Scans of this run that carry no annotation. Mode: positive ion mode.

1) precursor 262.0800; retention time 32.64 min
139.0388:999 243.0650:934 123.0442:540 215.0701:379 244.0684:235 141.0545:233 124.0520:179 125.0598:134 216.0735:75 140.0468:73 233.0808:53 111.0443:52 217.0859:41 262.0793:38

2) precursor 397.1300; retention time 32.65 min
245.0444:999 323.0912:454 334.0132:437 379.0811:323 379.1149:300 369.0967:297 273.0392:265 351.0861:262 397.1253:252 287.0548:110 316.0026:96 230.0574:77 361.0703:72 259.0600:71 109.0287:60 333.0757:58 246.0484:55 229.0495:53 341.1020:45 274.0465:45 151.0390:41 260.0679:41 295.0963:41 231.0655:38 332.0180:36 361.0919:30

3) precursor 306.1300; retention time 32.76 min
289.0706:999 275.0550:222 141.0546:137 261.0759:130 247.0601:128 167.0339:89 306.1335:88 250.0709:77 167.0704:68 123.0443:61 274.0471:57 185.0445:56 243.0653:55 231.1016:50 273.0392:46 193.0496:44 111.1172:44 169.0497:40 194.0813:37 86.0606:36 219.0652:34 112.1205:33 287.0552:32 289.0371:32 139.0391:31 276.0629:30

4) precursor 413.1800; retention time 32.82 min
413.1781:999 351.0862:648 397.0919:395 323.0913:333 275.0549:242 259.0602:237 221.0465:189 229.0436:170 227.0890:163 124.0521:135 287.0549:119 369.0969:117 140.0469:113 267.1202:99 109.0288:98 367.0813:84 395.0762:79 379.0812:78 139.0390:73 260.0677:70 282.0648:64 295.0967:57 318.0409:56 339.0863:51 300.0306:50 245.0444:50 333.0758:49 352.0895:48 311.0913:46 263.0914:45 220.0387:45 123.0443:41 349.0706:41 212.0411:37 341.1024:35 168.0258:33

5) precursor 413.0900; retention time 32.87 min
351.0862:999 397.0918:524 323.0913:435 259.0601:364 275.0549:359 227.0890:277 229.0437:205 221.0465:193 287.0549:166 124.0521:164 267.1203:159 109.0288:139 367.0813:139 369.0968:138 395.0763:135 140.0468:133 413.0867:108 260.0679:103 245.0445:102 139.0390:92 339.0863:84 379.0811:78 295.0965:77 318.0411:72 282.0647:71 311.0915:64 349.0709:64 333.0758:62 300.0306:52 220.0386:51 212.0411:49 263.0916:49 123.0443:47 100.1125:44 352.0899:40 341.1023:40

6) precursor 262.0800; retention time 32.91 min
243.0650:999 139.0389:827 123.0442:476 215.0701:394 244.0684:253 141.0545:187 124.0520:172 125.0598:109 216.0735:77 140.0468:64 233.0809:53 262.0794:49 111.0443:46 217.0859:36

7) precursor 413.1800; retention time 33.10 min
397.0915:999 351.0859:448 323.0911:388 287.0547:298 369.0966:227 109.0287:159 379.0810:139 413.1779:138 260.0677:73 341.1018:68 259.0599:54 337.0703:40 295.0963:33

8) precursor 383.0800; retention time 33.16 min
355.0810:999 383.0764:620 337.0704:241 245.0444:169 259.0236:132 365.0657:120 215.1641:104 261.0393:95 343.0448:87 333.0969:84 260.0315:79 309.0756:72 356.0843:71 299.0548:69 257.0808:55 139.0390:39 365.1010:35 327.0863:33 258.0478:32 281.0808:32

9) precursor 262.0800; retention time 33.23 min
243.0650:999 139.0388:621 123.0442:436 215.0701:351 244.0683:249 141.0545:121 124.0520:114 262.0788:99 125.0598:97 233.0807:91 216.0733:68 217.0858:59 111.0443:53 187.0753:46 140.0468:39 108.0573:38 151.0389:35 205.0859:30

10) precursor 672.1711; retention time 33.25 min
397.0916:999 259.0600:931 351.0860:130 287.0549:111 369.0966:107 323.0913:91 379.0811:80 398.0951:54 109.0288:47 413.2658:44 260.0650:40

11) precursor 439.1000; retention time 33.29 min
275.0549:999 165.0547:573 421.1278:305 164.0468:303 151.0390:267 393.1330:137 109.0287:133 301.1069:123 403.1184:103 179.0703:88 276.0620:77 286.0834:77 207.0652:75 300.0992:71 439.1019:70 259.0964:65 231.0652:64 421.0918:63 351.0864:55 339.0860:54 365.1382:54 271.0965:54 285.0757:51 257.0807:45 411.1440:44 359.1277:43 357.0961:40 301.0708:40 375.1227:38 299.0915:37 379.0812:35 311.0912:34

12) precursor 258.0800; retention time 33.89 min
258.0840:999 231.0650:143 215.0702:22

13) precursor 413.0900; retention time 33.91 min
397.0917:999 351.0861:703 323.0912:453 287.0549:308 369.0968:230 109.0288:185 259.0601:171 275.0550:148 379.0811:130 260.0679:85 341.1020:71 295.0963:56 337.0704:38 333.0758:33 367.0818:31 355.0809:31 231.0652:31 243.0653:30 245.0445:30

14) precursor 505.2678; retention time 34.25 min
307.1288:999 243.1340:521 136.0758:480 445.2446:392 199.1442:382 263.1390:305 244.0685:301 72.0815:294 406.1972:284 243.0652:281 171.1493:219 366.0735:198 215.1391:188 362.2075:164 417.2499:163 366.1050:151 257.0808:149 258.0842:141 235.1441:139 219.1129:132 324.1916:102 247.1077:102 317.1860:95 365.0997:92 342.2024:88 237.1597:81 389.1021:76 151.0392:75 318.1809:70 279.1341:69 382.0683:67 197.1286:64 326.1104:64 346.1764:58 245.0697:57 206.0813:56

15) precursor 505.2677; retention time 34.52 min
307.1287:999 243.1339:530 136.0757:508 445.2445:418 199.1441:396 72.0815:308 263.1390:293 406.1972:287 171.1491:227 417.2496:191 366.0735:183 215.1390:182 243.0650:167 235.1439:166 244.0683:156 362.2070:148 219.1127:147 389.1017:136 247.1073:117 342.2021:104 257.0806:100 324.1920:96 366.1045:95 258.0844:87 237.1592:84 317.1857:83 487.1023:72 206.0811:71 225.1231:65 346.1758:64 431.1118:64 279.1337:64 151.0390:63 179.0705:62 382.0683:55 365.0983:55

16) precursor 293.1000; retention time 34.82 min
275.0550:999 155.0703:759 276.0584:252 123.0443:200 141.0546:130 157.0496:125 229.0496:116 247.0603:93 111.0444:80 139.0390:70 247.0964:67 275.0896:62 233.0809:55 137.0598:50 230.0530:49 275.2006:42 153.0547:40 205.0860:38 203.0915:37 101.0601:34 167.0704:32

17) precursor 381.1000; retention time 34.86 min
381.0965:999 363.0862:195 258.0522:140 257.0443:121 213.1485:111 259.0600:67 121.0287:47 243.0652:44 359.0453:28 341.0346:27 364.0901:19 151.0390:18 335.0909:18 229.0495:17 88.0763:16 353.0660:16 287.0555:16 214.1518:15 179.0704:15 299.0184:14 143.1066:12 353.1017:11 325.0705:11 242.0572:11 336.0297:10 203.0700:10 243.1012:9 307.0964:9 258.0842:8 335.1386:7 159.0804:7 345.0601:6

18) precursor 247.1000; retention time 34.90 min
247.0963:999 125.0598:806 229.0495:705 123.0442:510 124.0520:186 189.0910:184 229.0860:77 201.0545:76 228.0734:56 201.0911:34 230.0528:30 219.0650:26 89.0603:25

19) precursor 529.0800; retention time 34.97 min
529.0765:999 485.0868:208 501.0816:77 324.1551:20 333.0753:18 486.0901:17 226.1551:14 211.1693:14 473.0867:13 265.1454:11 502.0850:10 136.0758:9 483.0714:9 151.0389:9 227.1387:8 179.0703:8 501.1170:8 376.0573:8 455.0754:7 101.0714:7 229.1798:6 133.0859:6

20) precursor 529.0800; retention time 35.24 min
529.0760:999 485.0862:670 229.1796:120 501.0818:94 486.0892:53 211.1691:51 136.0757:25 473.0864:22 226.1553:22 133.0857:22 179.0703:21

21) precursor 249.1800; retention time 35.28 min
161.0961:999 176.1197:187 118.0780:167 150.0676:127 160.1247:106 231.0652:95 133.1013:34

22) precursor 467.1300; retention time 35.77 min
269.0807:999 449.0865:967 421.0916:951 315.0861:679 178.0624:444 273.0756:270 287.0913:248 289.0342:224 297.0756:219 245.0808:197 393.0968:116 179.0706:111 257.0806:106 245.1381:92 450.0898:84 301.0702:81 375.0862:81 467.1330:76 243.0652:69 422.0946:67 343.0809:66 286.0834:63 403.0813:61 437.0869:60 331.1174:59 217.0858:57 389.1018:56 406.0679:52 407.1123:49 425.1225:47 311.0549:43 259.0601:39 270.0842:37 420.0838:37 431.2271:37 137.0597:36

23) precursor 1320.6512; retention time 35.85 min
741.5121:999 284.1605:614 740.5283:508 302.1711:427 439.3645:397 440.3479:329 299.2330:299 723.5017:293 316.2596:292 758.5384:271 443.2864:170 298.2491:163 557.3297:135 202.2167:125 540.3027:114 256.1656:102 742.5153:94 457.3748:89 512.3084:83 522.2925:70 114.1281:65 531.0934:56 425.2766:55 553.4324:54 415.2911:54 409.2083:48 189.0871:47 282.2065:45 399.1872:45 539.3194:44 371.1926:42 705.4907:32 369.2497:30

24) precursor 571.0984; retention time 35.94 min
511.0657:999 227.1640:375 553.1340:144 507.1284:80 554.1374:70 512.0695:62 141.0546:51 228.1675:50 508.1320:45 535.1232:45 133.0860:33 245.0444:31 89.0603:31

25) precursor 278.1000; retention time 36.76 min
157.0495:999 243.0651:450 261.0757:147 149.0233:144 158.0528:114 231.0652:68 133.0496:46 215.0702:39 203.0913:33

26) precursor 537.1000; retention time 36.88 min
381.0603:999 259.0600:903 299.0616:877 275.0549:717 397.0554:671 369.0603:456 141.0546:426 167.0554:240 300.0616:226 123.0443:206 245.0444:184 313.0704:183 415.0363:181 463.1388:179 341.0654:172 260.0655:160 273.0756:137 501.0813:133 167.0340:123 243.0652:120 184.0734:119 365.0655:113 179.0702:112 281.0511:109 519.1273:106 380.0869:98 261.0761:96 381.0959:96 473.0864:95 359.0282:94 344.9767:91 382.0649:91 151.0390:89 139.0390:88 416.0369:84 311.0910:82

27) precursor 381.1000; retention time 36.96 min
257.0442:999 381.0959:588 258.0522:324 229.0494:74 243.0650:70 86.0970:66 179.0703:60 235.0964:50 257.1749:39 363.0860:38 353.0654:37

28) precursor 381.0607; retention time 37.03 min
381.0604:999 257.0444:306 258.0524:102 243.0653:26 179.0704:25 86.0970:24 229.0494:21 228.0780:20 363.0865:19 235.0964:17 353.0655:15 257.1748:12 259.0599:11 60.0452:11 345.2271:11

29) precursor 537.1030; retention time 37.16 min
259.0601:999 381.0604:530 299.0617:392 275.0549:360 397.0554:357 167.0340:330 369.0605:265 141.0546:255 260.0635:201 519.1280:198 273.0756:169 463.1388:125 123.0443:108 300.0619:103 139.0390:101 167.0555:101 381.0962:100 341.0655:96 184.0733:94 313.0706:88 243.0653:73 415.0366:72 261.0757:62 311.0912:61 279.0501:60 473.1231:53 365.0655:53 151.0391:51 245.0446:49 245.0808:48 464.1425:47 299.0909:47 416.0370:46 501.0813:45 491.1336:44 397.0904:43

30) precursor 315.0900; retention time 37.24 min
315.0861:999 91.0548:920 92.0581:533 149.0234:384 150.0267:315 297.0757:271 283.0601:212 254.0573:196 297.2212:157 287.0914:155 251.0550:144 207.0652:108 269.0807:82 227.0702:68 275.0550:64 187.1482:57 300.0629:54 259.0965:52 255.0651:51 167.0703:49 279.2106:40 243.1742:36 287.1272:36 173.1326:35 297.1117:31

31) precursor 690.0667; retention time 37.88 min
390.0031:999 373.0004:732 463.0110:159 416.9903:156 487.0113:97 523.0322:87 151.0391:74 505.0215:65 391.0071:53 398.9796:47 371.0055:46 364.0238:42 259.0599:42 540.0341:36 371.9919:35 313.0705:32

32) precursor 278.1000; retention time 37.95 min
157.0496:999 261.0758:517 149.0234:164 158.0529:112 243.0653:96 133.0497:40 203.0914:31

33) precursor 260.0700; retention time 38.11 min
243.0650:999 231.0650:679 215.0701:190 232.0683:117 233.0807:64 108.0573:64 109.0651:50 175.0754:38 125.0598:34 151.0389:33

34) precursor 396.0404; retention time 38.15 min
355.0135:999 331.9976:540 350.0081:526 373.0243:442 333.0052:86 377.1019:68 313.9859:61 271.0601:56 272.0677:49 356.0177:47 351.0147:37 307.9976:35 363.9874:33

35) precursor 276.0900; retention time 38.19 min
259.0599:999 157.0495:256 229.0494:208 247.0599:95 230.0527:45 260.0633:39

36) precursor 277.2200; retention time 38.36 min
157.0495:999 261.0756:850 259.0600:223 243.0651:133 277.2161:92 260.0634:84 203.0913:36 158.0529:35 133.0496:35

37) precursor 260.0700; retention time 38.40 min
231.0652:999 243.0652:921 232.0685:179 215.0702:167 233.0809:56 175.0754:53 108.0573:53 203.0703:51 109.0652:43

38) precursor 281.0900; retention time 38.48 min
258.0785:999 240.0679:394 150.0266:300 149.0233:299 57.0707:55 259.0816:38 113.9639:35 235.0625:31

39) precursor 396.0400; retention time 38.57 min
355.0136:999 350.0081:553 331.9976:550 373.0243:438 333.0053:141 335.0914:59 313.9863:56 351.0152:55 356.0175:53 207.0652:44 271.0599:41 363.9871:38 272.1938:37 360.2463:33 307.9979:32

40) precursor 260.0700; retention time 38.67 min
243.0652:999 231.0652:929 215.0703:192 232.0685:166 233.0809:60 175.0755:50 109.0652:49 108.0574:48

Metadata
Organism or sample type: Aspergillus nidulans
Instrument: Q Exactive
Preparation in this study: Organic solvent extracts of fungal cultures analysed by LC-MS/MS on a Q Exactive.
Sample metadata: strain: FGSC A4; extract: organic solvent extract; genotype: rpdA knockdown
Dataset: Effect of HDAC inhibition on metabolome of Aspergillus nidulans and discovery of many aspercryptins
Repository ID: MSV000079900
